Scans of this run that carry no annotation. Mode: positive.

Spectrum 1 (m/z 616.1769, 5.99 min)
616.178   1000
557.164   469
558.164   182
614.182   62
559.172   42
555.168   40
498.150   30
543.146   21
557.061   20
556.170   16

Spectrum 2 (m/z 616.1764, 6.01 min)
616.177   1000
557.162   385
558.170   109
614.182   58
555.165   31
559.169   27
498.149   20
601.151   9
556.180   8

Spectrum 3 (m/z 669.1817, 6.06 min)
622.028   1000
616.178   370
623.029   146
238.082   90
540.000   77
153.116   70
477.986   70
617.172   69
621.902   68
271.208   62
179.110   61
287.051   61
558.015   60
481.230   54

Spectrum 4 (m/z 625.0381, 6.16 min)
622.029   1000
623.034   287
540.006   120
477.988   47
558.020   40
455.988   31
475.991   31
541.023   22
331.954   21
413.977   20

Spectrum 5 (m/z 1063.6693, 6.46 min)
520.338   1000
544.339   879
545.341   277
1063.674   275
542.321   220
521.343   194
104.107   172
184.074   106
522.342   53
502.333   46
546.338   43
543.331   31
623.438   26
526.337   26
647.449   25
558.357   23
1061.639   22
534.357   21
566.326   21

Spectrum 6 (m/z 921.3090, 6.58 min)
282.279   1000
300.287   228
283.277   107
211.206   76
518.318   72
199.101   44
476.292   43
510.237   41
300.252   40
103.059   39
246.128   36
382.195   35

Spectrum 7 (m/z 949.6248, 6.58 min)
184.073   1000
496.337   736
497.343   365
498.251   170
104.107   161
454.294   63
498.347   57
518.330   50
186.082   43
185.082   39
492.235   38
667.016   38
132.082   37
496.214   36
478.335   32
285.152   31

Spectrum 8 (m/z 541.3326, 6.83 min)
485.264   1000
104.107   792
184.072   178
504.344   108
176.992   84
339.295   75
505.349   68
441.229   49
475.215   46
155.012   43
501.234   42
324.019   38
486.272   38
361.260   38
131.096   37
502.239   37
484.457   35

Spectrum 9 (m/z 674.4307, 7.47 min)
184.075   1000
185.075   160
321.242   105
514.083   72
131.089   68
145.069   61
375.268   61
285.966   57
383.374   57
472.292   56
196.149   55
552.162   54
511.996   49

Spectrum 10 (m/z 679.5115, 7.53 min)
351.251   1000
352.253   255
184.072   167
485.313   33
353.253   31

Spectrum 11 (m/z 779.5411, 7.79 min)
184.073   1000
401.265   422
402.273   184
185.078   45
146.987   43
86.098   38
338.239   25

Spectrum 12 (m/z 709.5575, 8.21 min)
353.265   1000
379.281   792
354.268   185
380.283   142
355.266   22
381.285   22

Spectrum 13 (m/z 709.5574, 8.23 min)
353.264   1000
379.282   645
380.286   185
354.265   164
184.074   71
226.747   21
381.289   20

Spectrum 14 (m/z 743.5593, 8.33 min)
413.219   1000
265.251   792
743.567   355
339.291   338
184.071   338
414.225   268
415.220   248
245.032   245
416.215   193
247.239   189
340.297   153
266.255   134
385.264   116
603.535   110
357.309   102
417.213   85
248.250   78
97.098   73
135.117   72
411.208   67
259.038   64
231.015   63
109.104   58
237.118   57
139.105   55
260.042   55
315.119   55
112.119   55

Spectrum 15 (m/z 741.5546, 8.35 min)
380.283   1000
413.218   623
381.288   563
379.280   553
265.251   486
339.286   354
415.213   265
382.289   257
385.258   228
357.298   155
414.226   154
411.221   87
283.262   83
247.240   79
358.296   78
266.256   68
135.117   62
245.034   55
386.258   55
416.214   51
439.327   47
563.393   41
419.227   40
386.763   39
677.460   37
385.761   37
97.099   36
265.206   35

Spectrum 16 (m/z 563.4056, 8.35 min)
265.251   1000
413.221   935
415.217   545
339.288   394
414.221   226
245.032   216
247.242   192
259.043   183
417.212   142
121.103   135
123.119   123
266.256   123
149.128   122
340.286   105
411.212   105
135.118   104
243.027   104
357.190   101
357.297   101
267.252   90
241.033   85
197.066   84
231.016   80
125.127   80
283.259   79
177.152   78
418.212   74
218.996   68

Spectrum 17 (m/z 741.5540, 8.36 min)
380.284   1000
381.288   941
413.216   611
379.281   572
265.253   428
339.284   336
439.328   307
184.073   292
415.213   248
382.285   235
385.260   196
414.224   154
357.306   124
266.249   119
603.543   114
380.231   105
387.165   99
386.254   78
411.219   70
247.241   65
210.198   65
129.089   64
204.084   63
340.295   62
416.216   60
186.074   58
703.573   56
151.147   54

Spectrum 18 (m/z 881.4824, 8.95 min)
305.979   1000
283.999   204
306.983   192
184.074   138
267.999   107
600.502   90
506.225   79
286.993   76
322.006   73
599.512   68
266.992   66
457.231   66
531.218   66
879.470   65
246.906   64
304.078   58
117.066   56
368.343   55
478.349   55
599.447   55

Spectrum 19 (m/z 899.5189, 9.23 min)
283.998   1000
268.003   311
184.074   217
478.328   157
562.259   142
600.506   140
313.273   131
324.997   116
599.494   105
563.266   70
285.005   66
324.028   66
426.260   66
568.192   62
505.226   60
565.253   58
504.099   55
578.276   55
113.130   54
322.016   54
204.183   53
305.978   53
727.332   52
323.166   51
783.626   51
281.997   47
342.330   47
321.963   46

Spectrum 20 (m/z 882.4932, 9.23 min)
305.981   1000
283.995   414
267.999   255
880.475   223
306.980   135
562.260   107
322.027   104
324.032   99
882.489   97
283.021   93
281.997   92
599.484   72
203.177   69
284.997   67
626.260   67
522.222   60
425.174   56
146.976   56
385.275   56
548.182   56

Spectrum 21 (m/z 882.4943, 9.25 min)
305.982   1000
283.997   392
184.074   230
306.981   218
268.000   134
284.994   100
145.098   93
880.469   87
625.518   82
283.008   80
263.213   78
322.014   76
240.252   76
307.982   72
760.339   67
105.110   65
599.508   65
806.402   64
321.986   63
98.103   62
102.092   62
427.260   61
289.990   58
629.538   58
282.959   57
146.982   54
596.271   54
175.149   53

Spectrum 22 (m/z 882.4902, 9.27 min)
305.980   1000
284.001   324
306.977   224
880.472   148
268.000   144
184.072   102
307.976   94
104.107   88
269.005   78
281.988   73
561.254   70
322.031   60
373.099   58
489.219   58
282.979   57
303.071   57
284.998   55
324.037   54
226.015   53
564.238   53
562.266   53
339.283   48
225.948   47
726.290   47
565.262   46
283.014   45
600.502   45
322.005   44

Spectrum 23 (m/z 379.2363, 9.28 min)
251.084   1000
308.152   274
252.082   186
223.080   73
321.156   73
309.147   65
261.072   65
248.092   60
222.094   54
265.108   48
250.090   47
211.064   44
275.125   43
235.064   43
225.085   42

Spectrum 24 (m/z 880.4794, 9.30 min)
305.979   1000
283.998   497
184.073   214
880.476   190
306.979   185
283.016   135
268.006   131
285.001   105
562.260   92
265.996   78
282.010   76
599.500   74
426.262   73
303.948   73
478.323   70
601.513   70
287.005   69
303.988   66
563.246   61
213.126   60
322.013   60
104.102   59
267.944   58
523.226   57
221.036   55
600.498   55
293.974   54
401.151   54

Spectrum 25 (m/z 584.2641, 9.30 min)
299.139   1000
286.130   286
287.137   126
300.130   119
227.118   102
269.118   97
211.087   44
271.103   44
213.104   33
259.141   33
149.076   32
526.247   30
540.275   30

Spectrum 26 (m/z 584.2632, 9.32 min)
299.137   1000
286.129   305
300.143   188
227.115   86
271.148   66
228.120   56
224.104   50
287.117   40
301.142   40
268.129   35
525.271   35
558.022   32
287.142   30
556.258   27
295.114   27
239.129   25
225.098   25
299.309   25
275.117   24
134.060   23
283.103   23

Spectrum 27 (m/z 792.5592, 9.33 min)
184.072   1000
339.290   105
185.067   101
651.519   84
182.094   81
86.101   66
649.509   64
176.141   57
184.033   56
648.474   54

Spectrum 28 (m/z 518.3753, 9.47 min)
361.194   1000
305.131   385
417.249   234
249.073   194
473.313   185
362.193   165
264.272   53

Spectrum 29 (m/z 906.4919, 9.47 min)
305.978   1000
906.484   214
284.001   181
307.975   145
599.497   135
268.002   110
904.462   105
306.970   102
220.043   96
628.553   94
269.005   92
600.492   78
324.023   75
285.002   72
285.966   69
627.531   69
283.018   64
273.186   62
575.500   62
289.724   61
279.963   56
627.497   56
842.457   56
125.060   55
506.355   55
504.355   53
866.545   52
104.106   51

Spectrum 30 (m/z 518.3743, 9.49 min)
361.194   1000
305.133   234
417.256   233
362.198   221
249.070   117
473.311   95
418.266   79
363.204   58
306.141   56
361.143   48
475.335   43
215.128   40
337.239   40
145.068   38

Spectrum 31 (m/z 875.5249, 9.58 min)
283.997   1000
268.003   460
575.507   224
184.069   179
284.997   168
305.985   163
576.520   105
562.261   102
522.230   98
578.257   81
578.526   79
263.232   73
265.999   66
281.994   63
301.250   60
599.461   60
269.007   60
840.493   59
841.504   50
284.952   49
435.113   49
105.074   46
366.182   46
501.130   46
321.987   45
577.516   45

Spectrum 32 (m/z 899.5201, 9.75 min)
283.999   1000
268.004   604
563.257   201
599.505   198
184.074   160
601.506   126
562.261   122
478.327   97
280.953   78
284.998   78
286.010   68
513.134   67
586.235   65
282.009   64
313.274   62
269.005   62
426.269   57
309.005   56
450.049   53
282.998   51
562.189   51
602.516   51
627.534   51
337.293   50
506.266   50
459.102   48
578.253   48
536.222   47

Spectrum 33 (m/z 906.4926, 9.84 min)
305.980   1000
283.996   414
268.002   240
284.999   193
86.098   116
627.532   99
342.317   98
578.248   97
306.983   96
289.984   90
104.110   77
439.139   72
904.475   72
322.007   70
149.120   67
188.072   66
439.025   64
283.030   63
588.276   62
484.371   60
601.521   60
629.569   56

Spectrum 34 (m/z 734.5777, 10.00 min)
184.073   1000
554.516   218
282.276   162
272.258   129
314.258   65
536.517   60
597.483   58
120.966   53
264.266   49
300.300   45
270.275   43
555.501   43
252.268   43
537.502   41
572.480   39
161.122   37
133.108   36
265.246   36
151.138   36

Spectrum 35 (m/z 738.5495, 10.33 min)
738.548   1000
184.070   114
314.282   61
172.999   44
164.008   41
186.079   38
599.506   38
428.016   35
290.198   35

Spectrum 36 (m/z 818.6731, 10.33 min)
184.072   1000
638.612   156
185.076   141
656.620   84
639.611   76
186.078   61
398.365   60
265.250   53
282.279   44
338.357   35
657.627   34
328.309   33
536.507   32
599.491   32
126.019   32
205.097   32
270.221   26
339.283   26
355.083   25
418.979   25
253.273   25

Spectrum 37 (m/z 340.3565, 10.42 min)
340.360   1000
102.092   155
242.262   135
95.086   102
136.118   77
110.089   61
140.107   59
116.108   56
254.282   54
88.076   53
109.096   52
256.256   50
103.081   49
107.083   46

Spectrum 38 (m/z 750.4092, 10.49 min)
709.380   1000
711.380   656
710.385   551
712.386   108
709.281   59
711.321   57
713.403   55
710.282   47
184.075   37
248.917   34
525.230   30
709.486   30
251.212   27
653.582   27

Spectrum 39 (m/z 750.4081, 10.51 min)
709.382   1000
711.386   494
710.381   399
712.384   139
709.277   41
184.056   31
710.264   21
713.381   21

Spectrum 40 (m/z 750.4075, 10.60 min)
709.378   1000
711.378   509
710.384   486
712.383   153
713.387   36
709.238   23

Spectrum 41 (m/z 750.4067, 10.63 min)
709.381   1000
711.381   499
710.382   475
712.383   145
713.396   23

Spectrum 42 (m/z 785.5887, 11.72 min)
184.073   1000
185.074   142
124.091   113
496.282   30
551.336   29
613.477   28
143.067   27
180.066   27

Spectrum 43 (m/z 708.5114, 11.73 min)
607.387   1000
551.328   995
495.266   868
663.454   720
608.391   362
664.459   345
552.329   341
496.260   226
609.397   124
553.326   90
439.196   87
665.453   85
497.270   84
495.209   61
164.925   51
440.205   50
639.473   47
224.966   45
381.801   43

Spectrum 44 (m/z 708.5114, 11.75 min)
551.330   1000
607.391   824
495.267   777
663.453   451
608.397   409
552.331   307
664.455   191
496.267   168
439.205   136
609.396   99
553.332   69
665.450   56
552.275   44
497.269   31
607.276   31
663.376   29
495.189   27
554.344   22
440.207   20

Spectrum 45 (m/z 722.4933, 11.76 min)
685.436   1000
551.326   727
607.390   463
495.266   424
663.457   299
608.396   263
496.265   259
552.331   201
639.498   163
664.459   143
640.502   138
439.202   124
641.500   82
639.440   67
497.017   63
686.430   61
665.462   59
493.279   56
609.390   55

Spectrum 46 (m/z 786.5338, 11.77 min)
184.073   1000
124.088   862
607.396   323
551.333   194
663.460   155
125.087   111
185.082   102
552.337   97
608.389   96
664.490   63
495.260   60
124.062   47
664.445   42
414.988   38
784.568   38
123.095   33
663.391   33
186.081   31
119.128   29
640.502   28
122.093   27
609.312   27
183.956   26
175.013   26
496.277   26

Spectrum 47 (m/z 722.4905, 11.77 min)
685.435   1000
551.326   611
495.267   308
607.396   297
608.401   296
663.451   278
639.500   212
552.329   168
640.498   160
496.266   133
664.467   122
439.200   77
641.500   69
610.415   53
686.441   49
553.323   43
609.393   43
685.317   43
495.196   41
383.132   38

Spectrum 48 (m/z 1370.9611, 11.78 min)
708.516   1000
709.516   342
663.451   266
664.460   135
710.531   81
664.332   31
711.495   27
663.367   26
371.097   22
500.736   22
665.464   21

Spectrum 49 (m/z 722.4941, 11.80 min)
685.434   1000
551.330   640
607.392   497
495.266   451
663.456   343
552.327   189
496.271   145
608.397   141
664.456   138
439.204   105
609.391   84
686.444   82
639.492   82
665.472   50
553.338   44
495.203   38
686.400   29
664.607   25
607.545   24

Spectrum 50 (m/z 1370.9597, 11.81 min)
708.513   1000
709.518   367
663.457   260
710.513   109
664.466   107
665.462   64
708.417   28
709.415   27
266.176   21
608.401   21

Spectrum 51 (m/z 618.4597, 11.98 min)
560.500   1000
561.505   398
560.452   158
562.508   115
561.435   86
80.948   60
415.967   57
82.948   52
185.949   44
540.007   44
413.972   42
615.550   41
616.575   39

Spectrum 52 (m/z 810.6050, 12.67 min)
184.072   1000
641.518   142
615.487   123
185.076   97
216.923   97
218.922   84
179.103   69
643.595   64
160.032   59
347.862   50
214.836   48
217.083   47

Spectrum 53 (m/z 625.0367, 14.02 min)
622.029   1000
623.033   278
540.006   127
477.987   53
558.019   46
475.995   37
541.009   31
393.973   25
413.976   24
455.985   22
415.973   21

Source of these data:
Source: Mus musculus
Mass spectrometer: maXis
Study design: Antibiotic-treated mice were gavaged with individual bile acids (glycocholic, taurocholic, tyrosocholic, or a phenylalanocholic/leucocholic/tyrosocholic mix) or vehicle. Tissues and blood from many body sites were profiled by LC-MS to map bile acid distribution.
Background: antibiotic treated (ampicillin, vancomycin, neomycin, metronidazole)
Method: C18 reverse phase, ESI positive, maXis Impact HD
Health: healthy
Extract: methanol-water (7:3)
Treatment: gavage of Glycocholic acid
Material: gall bladder
Title: Antibiotic Mice All Tissue
Repository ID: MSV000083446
